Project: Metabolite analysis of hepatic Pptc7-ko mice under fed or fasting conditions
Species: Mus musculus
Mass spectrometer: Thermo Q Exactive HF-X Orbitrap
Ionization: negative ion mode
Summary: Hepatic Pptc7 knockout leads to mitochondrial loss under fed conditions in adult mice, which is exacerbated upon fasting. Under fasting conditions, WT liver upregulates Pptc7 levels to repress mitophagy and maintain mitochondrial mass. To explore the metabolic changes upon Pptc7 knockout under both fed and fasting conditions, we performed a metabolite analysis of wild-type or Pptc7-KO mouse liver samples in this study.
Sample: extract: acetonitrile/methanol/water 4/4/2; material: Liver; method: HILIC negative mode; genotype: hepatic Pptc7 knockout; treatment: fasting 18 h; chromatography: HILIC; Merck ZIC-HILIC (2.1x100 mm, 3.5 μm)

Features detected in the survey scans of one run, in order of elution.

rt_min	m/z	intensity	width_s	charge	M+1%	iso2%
7.23	140.985	7.3e5	4	-	-	-
7.24	85.003	1.8e6	2	-	-	-
7.25	114.935	9.3e5	5	-	-	-
7.26	225.994	6.9e5	12	-	-	-
7.27	320.997	6.2e5	15	-	-	-
7.29	305.023	2.8e6	23	1	7	-
7.29	387.027	9.7e5	10	-	-	-
7.29	254.949	7.0e5	8	-	-	-
7.29	236.992	5.6e5	10	-	-	-
7.30	124.001	3.0e6	35	-	-	-
7.30	116.025	2.6e6	10	-	-	-
7.30	127.000	1.7e6	29	-	-	-
7.30	68.013	1.2e6	304	-	-	-
7.30	271.941	9.5e5	12	-	-	-
7.30	158.988	7.3e5	50	-	-	-
7.30	204.000	5.4e5	9	-	-	-
7.31	135.970	2.1e6	17	-	-	-
7.31	91.029	1.3e6	7	-	-	-
7.31	114.935	8.1e5	23	-	-	-
7.31	116.972	7.9e5	15	-	-	-
7.32	85.003	2.2e6	10	-	-	-
7.34	892.608	3.7e6	3	1	48	16
7.34	890.593	2.7e6	3	1	59	-
7.34	299.006	2.7e6	22	-	-	-
7.34	283.029	1.5e6	22	-	-	-
7.34	381.009	9.3e5	18	-	-	-
7.34	888.577	7.2e5	3	1	49	-
7.34	485.283	6.6e5	11	1	32	-
7.35	868.608	2.8e6	4	1	55	20
7.35	102.019	1.1e6	13	-	-	-
7.36	946.580	1.0e6	4	1	58	25
7.37	790.540	1.9e6	3	1	52	23
7.37	847.561	5.6e5	4	1	51	-
7.38	234.976	3.0e6	13	-	-	-
7.38	218.958	2.1e6	15	1	5	-
7.38	766.540	1.7e6	3	1	53	-
7.38	317.977	1.5e6	19	1	11	-
7.38	184.010	1.1e6	22	-	-	-
7.38	922.580	1.0e6	3	1	57	24
7.38	236.971	1.0e6	13	-	-	-
7.38	141.046	7.7e5	16	-	-	-
7.38	838.562	7.6e5	4	1	50	-
7.38	823.562	6.0e5	3	1	44	-
7.38	238.948	5.6e5	13	-	-	-
7.39	282.252	8.0e5	12	-	-	-
7.41	842.590	3.9e6	4	1	49	-
7.41	770.571	5.7e5	3	-	-	-
7.41	768.554	5.5e5	4	1	42	-
7.42	281.249	4.1e6	12	-	-	-
7.42	844.607	3.7e6	3	1	42	16
7.42	102.019	1.1e6	3	-	-	-
7.42	374.245	6.1e5	17	1	32	-
7.43	151.060	3.3e6	9	1	6	-
7.43	209.969	2.9e6	8	-	-	-
7.43	814.562	2.6e6	3	1	49	-
7.43	128.034	1.3e6	51	-	-	-
7.43	91.029	1.0e6	5	-	-	-
7.43	79.956	9.5e5	7	-	-	-
7.43	188.092	5.9e5	7	-	-	-
7.43	137.986	5.5e5	9	-	-	-
7.43	106.980	5.4e5	7	-	-	-
7.44	279.233	4.4e6	12	1	18	-
7.44	742.540	4.0e6	3	1	42	17
7.44	229.044	3.7e6	3	1	7	-
7.44	898.580	1.9e6	3	1	45	27
7.44	799.562	1.1e6	3	1	51	20
7.44	819.551	9.3e5	3	1	51	-
7.44	190.035	7.8e5	14	-	-	-
7.44	325.108	7.6e5	3	1	19	-
7.44	318.083	7.2e5	3	-	-	-
7.45	790.562	6.7e5	3	1	43	-
7.46	102.019	1.1e6	5	-	-	-
7.46	121.029	5.5e5	127	-	-	-
7.47	99.008	1.1e6	3	-	-	-
7.47	792.576	6.1e5	3	1	43	-
7.48	85.003	2.3e6	28	-	-	-
7.48	253.217	1.9e6	10	1	18	-
7.48	123.901	1.9e6	43	-	-	-
7.48	226.012	1.6e6	11	-	-	-
7.48	91.029	1.2e6	3	-	-	-
7.48	125.899	7.8e5	42	-	-	-
7.49	116.025	2.6e6	6	1	7	-
7.49	135.970	2.3e6	20	-	-	-
7.49	68.013	1.4e6	6	-	-	-
7.49	158.938	9.3e5	7	-	-	-
7.49	810.530	8.1e5	7	1	49	14
7.49	251.202	7.6e5	8	1	20	-
7.49	147.962	6.8e5	34	-	-	-
7.50	167.931	1.5e6	49	-	-	-
7.52	225.186	1.1e6	7	1	16	-
7.52	834.530	8.7e5	6	1	46	19
7.52	806.499	5.7e5	7	-	-	-
7.52	140.907	2.3e6	13	-	-	-
7.52	141.123	1.7e6	13	-	-	-
7.52	146.850	1.3e6	7	-	-	-
7.52	147.079	1.0e6	5	-	-	-
7.53	140.986	8.2e5	4	-	-	-
7.53	141.127	5.7e5	23	-	-	-
7.55	116.025	2.5e6	13	-	-	-
7.55	227.201	1.9e6	8	1	15	-
